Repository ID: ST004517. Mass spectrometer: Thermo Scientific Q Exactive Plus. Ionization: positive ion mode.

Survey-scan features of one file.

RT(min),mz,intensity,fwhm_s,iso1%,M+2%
6.02,293.1018,1.0e6,4,14,-
6.05,356.2277,1.1e6,5,17,-
6.05,211.1328,6.4e5,10,-,-
6.07,314.2172,1.0e6,4,16,-
6.07,267.1801,1.0e6,11,12,-
6.07,461.2239,1.0e6,4,21,-
6.08,243.1340,2.0e6,4,11,-
6.08,305.0655,7.0e5,3,16,-
6.08,296.1703,6.5e5,5,13,-
6.08,358.6715,5.3e5,3,37,-
6.09,265.1434,2.2e6,4,15,-
6.11,341.2169,1.1e6,6,16,-
6.11,193.1222,4.8e5,9,-,-
6.12,298.1859,9.0e5,4,14,68
6.12,386.2745,6.6e5,7,19,-
6.13,88.0757,2.7e6,15,-,-
6.13,305.1018,5.5e5,4,16,-
6.15,342.1758,4.9e5,16,14,-
6.18,302.1498,3.7e6,9,17,2
6.18,279.1702,2.8e6,4,17,-
6.18,411.2222,1.1e6,3,22,-
6.18,492.3012,1.0e6,9,23,5
6.19,437.2352,1.6e6,3,20,-
6.19,311.1699,1.0e6,3,11,-
6.23,378.1769,2.3e6,3,40,-
6.23,209.1171,8.9e5,3,12,-
6.24,372.2225,7.4e5,14,14,24
6.26,295.0923,5.8e5,4,14,-
6.29,460.2383,2.4e6,12,20,4
6.29,394.1969,1.4e6,4,20,-
6.31,330.2383,6.2e5,4,19,-
6.32,474.2902,3.8e6,4,22,-
6.32,429.2326,3.5e6,4,18,3
6.32,451.2144,7.4e5,4,18,-
6.34,488.2696,9.0e5,14,-,-
6.34,596.2555,4.8e5,4,31,-
6.35,449.1074,2.5e6,4,23,4
6.38,627.1551,8.4e5,4,30,7
6.39,380.1813,1.6e6,4,17,-
6.41,279.1702,2.7e6,4,15,-
